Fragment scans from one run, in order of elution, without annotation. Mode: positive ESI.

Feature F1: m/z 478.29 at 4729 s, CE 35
STRONG (>10%) | 337.21
WEAK (<10%) | 460.22

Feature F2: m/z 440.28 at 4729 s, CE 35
STRONG (>10%) | 204.11, 205.09, 299.20, 421.58, 422.30, 423.33
WEAK (<10%) | 205.92, 219.07, 236.90, 276.29, 287.97, 293.28, 295.37, 366.91, 378.34, 379.36, 380.30, 383.21, 394.91, 404.11, 419.07, 425.48

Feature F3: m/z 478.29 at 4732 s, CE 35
STRONG (>10%) | 337.22
WEAK (<10%) | 460.21

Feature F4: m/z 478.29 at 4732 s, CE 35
STRONG (>10%) | 337.27, 338.25
WEAK (<10%) | 460.18, 461.17

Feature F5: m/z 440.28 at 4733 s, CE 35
STRONG (>10%) | 299.24, 422.15
WEAK (<10%) | 378.70, 380.54, 394.22

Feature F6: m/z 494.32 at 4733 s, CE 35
STRONG (>10%) | 184.06, 476.37

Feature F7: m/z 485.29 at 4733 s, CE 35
STRONG (>10%) | 169.15, 172.08, 187.22, 208.95, 217.06, 225.16, 265.08, 267.29, 269.25, 278.78, 290.30, 292.39, 308.23, 313.21, 341.04, 398.09, 412.30, 422.14, 434.78, 437.34, 440.40, 441.42, 445.01, 449.02, 450.29, 451.29, 452.45, 459.14, 462.46, 468.07, 469.05, 476.61, 477.59
WEAK (<10%) | 159.76, 338.23, 348.39

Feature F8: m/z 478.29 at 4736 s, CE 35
STRONG (>10%) | 337.24
WEAK (<10%) | 460.32

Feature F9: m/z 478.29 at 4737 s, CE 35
STRONG (>10%) | 337.26, 338.24
WEAK (<10%) | 461.19

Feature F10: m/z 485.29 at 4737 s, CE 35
STRONG (>10%) | 196.87, 203.20, 225.14, 230.06, 267.38, 271.11, 292.98, 295.90, 318.29, 332.35, 339.41, 343.42, 352.53, 357.24, 366.49, 399.63, 400.50, 407.53, 409.25, 414.99, 421.20, 422.43, 423.46, 427.05, 436.71, 439.90, 442.56, 443.60, 444.86, 450.22, 453.98, 462.30, 462.95, 467.66, 468.42, 469.40

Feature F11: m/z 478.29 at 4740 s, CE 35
STRONG (>10%) | 337.25, 338.32
WEAK (<10%) | 461.35

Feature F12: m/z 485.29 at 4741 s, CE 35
STRONG (>10%) | 228.07, 232.99, 264.16, 305.34, 307.20, 333.32, 343.61, 354.03, 366.81, 370.58, 379.40, 387.35, 404.01, 412.08, 422.43, 433.85, 440.04, 441.29, 444.63, 445.94, 456.41, 462.95, 464.50, 468.32, 469.41, 471.23, 472.34
WEAK (<10%) | 293.82, 327.37, 386.19, 394.11, 395.84, 399.02, 436.96, 451.04, 454.50

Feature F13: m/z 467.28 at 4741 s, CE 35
STRONG (>10%) | 177.09, 223.12, 228.85, 269.19, 295.44, 296.93, 301.20, 313.49, 337.38, 346.38, 347.29, 348.78, 354.48, 360.88, 405.38, 421.43, 431.46, 449.20, 450.37
WEAK (<10%) | 139.08, 183.73, 220.98, 306.92, 308.79, 331.39, 335.15, 342.11, 365.10, 379.06, 382.40, 394.29, 408.34, 411.08, 437.45, 445.17, 447.13

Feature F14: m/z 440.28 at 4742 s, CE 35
STRONG (>10%) | 300.35, 423.19
WEAK (<10%) | 168.96, 205.02, 255.24, 267.30, 276.22, 283.01, 299.22, 311.01, 332.82, 352.39, 367.24, 367.92, 377.20, 380.33, 383.30, 385.83, 395.23, 396.84, 400.19, 431.74

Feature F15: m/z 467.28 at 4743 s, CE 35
STRONG (>10%) | 346.40, 347.40, 409.14, 449.27
WEAK (<10%) | 155.16, 187.13, 224.32, 229.18, 281.08, 308.17, 313.31, 317.47, 337.29, 338.16, 345.49, 349.17, 351.24, 366.21, 369.41, 373.51, 376.75, 381.41, 384.38, 393.37, 407.42, 408.48, 418.34, 435.38, 436.17, 437.49, 450.34, 458.68

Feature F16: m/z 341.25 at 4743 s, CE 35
STRONG (>10%) | 325.20
WEAK (<10%) | 307.23

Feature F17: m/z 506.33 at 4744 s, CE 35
STRONG (>10%) | 184.09, 488.35
WEAK (<10%) | 194.80, 196.08, 229.38, 265.89, 307.78, 321.15, 327.04, 360.50, 367.02, 377.33, 396.86, 408.31, 425.19, 443.39, 445.07, 446.18, 450.62, 457.35, 460.26, 473.10, 478.38, 490.65

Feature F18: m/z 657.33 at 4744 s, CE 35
STRONG (>10%) | 204.02, 219.91, 275.22, 291.16, 437.35, 493.43, 495.40, 511.27, 639.35, 640.37
WEAK (<10%) | 203.10, 219.06, 292.22, 375.34, 421.30, 425.60, 454.40, 455.10, 467.51, 477.35, 494.80, 512.52, 517.81, 521.22, 559.54, 565.34, 583.13, 607.45, 611.37, 625.48, 638.29

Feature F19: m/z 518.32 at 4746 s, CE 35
STRONG (>10%) | 184.05, 500.37

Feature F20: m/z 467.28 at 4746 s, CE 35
STRONG (>10%) | 346.34, 347.46, 352.31, 367.67, 439.54, 443.99, 445.59, 449.08, 449.74
WEAK (<10%) | 136.69, 142.90, 213.02, 222.94, 237.48, 252.98, 280.10, 305.07, 313.34, 315.95, 320.18, 326.34, 327.41, 353.09, 356.16, 369.34, 387.82, 392.98, 395.32, 405.29, 423.27, 424.58, 425.34, 426.22, 448.02, 450.41, 454.95

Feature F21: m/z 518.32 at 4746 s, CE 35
STRONG (>10%) | 183.99, 501.35
WEAK (<10%) | 184.98, 421.45, 500.51

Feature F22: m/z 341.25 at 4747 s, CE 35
STRONG (>10%) | 325.26
WEAK (<10%) | 307.15

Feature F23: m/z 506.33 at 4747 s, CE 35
STRONG (>10%) | 184.00, 488.31
WEAK (<10%) | 194.70, 254.17, 270.09, 284.74, 318.28, 340.28, 362.54, 373.53, 401.61, 418.36, 432.72, 442.58, 443.54, 447.34, 465.23, 474.60, 489.44

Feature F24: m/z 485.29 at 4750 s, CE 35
STRONG (>10%) | 166.91, 211.05, 312.80, 324.17, 356.62, 366.22, 426.70, 436.27, 441.36, 443.37, 449.41, 466.58, 467.42, 468.36
WEAK (<10%) | 184.31, 195.98, 197.04, 201.24, 220.40, 295.14, 316.15, 317.76, 323.01, 326.82, 335.24, 349.47, 359.26, 383.35, 389.48, 403.95, 411.45, 413.48, 442.77, 461.87

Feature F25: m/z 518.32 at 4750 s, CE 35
STRONG (>10%) | 184.05, 500.30

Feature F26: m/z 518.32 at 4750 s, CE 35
STRONG (>10%) | 183.99, 185.01, 501.27
WEAK (<10%) | 421.26

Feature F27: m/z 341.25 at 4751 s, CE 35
STRONG (>10%) | 325.15
WEAK (<10%) | 307.15

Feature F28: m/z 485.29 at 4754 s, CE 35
STRONG (>10%) | 193.10, 199.04, 245.22, 251.31, 311.07, 348.24, 405.06, 441.22, 449.57, 467.26, 470.41, 476.65
WEAK (<10%) | 156.00, 201.29, 229.16, 257.80, 268.40, 277.19, 284.35, 313.08, 317.87, 324.48, 335.19, 359.47, 379.18, 395.38, 397.06, 411.45, 419.29, 429.13, 438.30, 468.12, 473.02

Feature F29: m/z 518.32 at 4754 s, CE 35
STRONG (>10%) | 183.97, 500.40

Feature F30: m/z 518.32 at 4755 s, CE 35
STRONG (>10%) | 183.97, 185.00, 500.71, 501.35
WEAK (<10%) | 421.23

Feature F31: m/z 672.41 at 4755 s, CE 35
STRONG (>10%) | 198.16, 233.45, 237.18, 267.18, 275.17, 290.62, 314.57, 330.85, 370.06, 454.40, 459.98, 475.38, 493.68, 500.37, 508.13, 509.41, 511.45, 518.72, 527.11, 531.35, 538.00, 574.15, 583.10, 585.47, 588.42, 629.60, 630.43, 635.93, 637.22, 638.56, 640.47, 641.40, 653.57, 654.38, 655.50, 663.30

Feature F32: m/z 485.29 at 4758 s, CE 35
STRONG (>10%) | 227.01, 228.07, 251.08, 275.22, 283.15, 291.15, 314.27, 333.39, 366.06, 368.05, 439.69, 443.89, 467.23, 469.35
WEAK (<10%) | 168.92, 206.88, 211.95, 220.47, 221.85, 311.97, 315.00, 325.42, 336.18, 339.23, 351.26, 361.93, 372.26, 372.86, 385.57, 418.22, 426.74, 429.28, 432.10, 441.48, 445.65, 485.39

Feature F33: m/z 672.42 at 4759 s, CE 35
STRONG (>10%) | 195.48, 219.00, 243.15, 305.92, 313.18, 331.21, 366.55, 375.30, 403.20, 406.35, 454.42, 459.31, 470.09, 475.29, 487.38, 492.90, 500.29, 509.50, 510.34, 511.38, 525.21, 527.52, 574.42, 578.30, 581.33, 590.94, 605.62, 607.49, 608.86, 628.16, 637.46, 643.57, 653.64, 654.43, 655.26, 662.68

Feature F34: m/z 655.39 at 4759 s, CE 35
STRONG (>10%) | 385.11, 475.77, 528.42, 532.30, 557.24, 566.77, 569.58, 596.94, 611.18, 619.46, 622.67, 627.40, 636.73, 637.57, 638.24
WEAK (<10%) | 289.10, 313.46, 321.16, 324.23, 331.35, 373.55, 389.26, 483.37, 491.17, 509.35, 514.40, 563.37, 570.94, 573.77, 595.36, 599.38, 605.78, 607.26, 609.15, 611.83, 623.56

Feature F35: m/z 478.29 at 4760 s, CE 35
STRONG (>10%) | 337.32, 460.26

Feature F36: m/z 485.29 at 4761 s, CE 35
STRONG (>10%) | 162.75, 167.99, 191.17, 194.99, 215.24, 289.50, 305.29, 341.22, 347.82, 357.27, 359.17, 369.97, 391.86, 406.23, 409.13, 422.44, 423.24, 425.24, 426.26, 437.35, 440.17, 443.70, 444.70, 450.28, 451.30, 455.30, 458.50, 464.70, 468.19, 477.89
WEAK (<10%) | 158.98, 169.06, 256.22, 325.37, 340.13, 472.19

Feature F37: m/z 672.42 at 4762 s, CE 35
STRONG (>10%) | 291.19, 313.31, 410.75, 493.56, 500.61, 511.29, 527.42, 541.18, 595.39, 612.28, 636.54, 639.77, 653.78, 654.59, 663.05
WEAK (<10%) | 219.20, 220.08, 277.27, 299.02, 322.37, 349.21, 395.24, 396.22, 416.29, 432.86, 476.09, 512.02, 537.91, 574.50, 617.84, 619.15, 621.88, 626.67, 637.34, 640.60, 655.36

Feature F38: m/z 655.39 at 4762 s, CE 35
STRONG (>10%) | 261.06, 303.15, 313.16, 320.12, 323.63, 407.60, 413.32, 480.75, 493.55, 515.73, 539.57, 546.33, 557.48, 563.10, 581.39, 597.21, 611.45, 619.22, 623.37, 627.33, 637.01, 637.78, 646.45
WEAK (<10%) | 224.17, 255.03, 279.36, 348.52, 367.33, 389.59, 447.33, 514.21, 523.38, 541.41, 551.30, 569.65, 614.22

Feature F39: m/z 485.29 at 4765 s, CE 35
STRONG (>10%) | 252.94, 285.20, 293.04, 295.18, 306.67, 314.47, 338.75, 349.29, 357.03, 367.12, 387.59, 400.01, 405.25, 405.91, 413.29, 415.53, 422.29, 423.51, 429.05, 437.10, 444.20, 444.81, 450.31, 453.85, 454.80, 458.32, 460.04, 464.82, 467.32, 468.20, 469.13, 476.73, 485.48
WEAK (<10%) | 332.36, 418.96, 426.48

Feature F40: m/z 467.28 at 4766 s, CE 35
STRONG (>10%) | 184.01, 195.18, 206.09, 260.87, 313.84, 340.09, 377.37, 380.39, 392.38, 394.29, 395.25, 408.04, 409.75, 410.43, 416.71, 429.76, 450.32
WEAK (<10%) | 183.04, 196.97, 208.15, 219.85, 234.14, 238.11, 252.12, 262.03, 277.22, 304.55, 326.27, 376.24, 389.61, 400.84, 412.03, 436.36, 441.13, 449.40, 451.35

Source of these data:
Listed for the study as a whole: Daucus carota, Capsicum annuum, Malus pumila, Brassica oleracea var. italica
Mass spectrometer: LTQ-FT (Thermo Fisher Scientific)
Run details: isolate: KDRI2022_SE62_KP002; tissue: stalk and floret; organism: Brassica oleracea var. italica
Project: LC-MS analysis of 15 vegetables and fruits
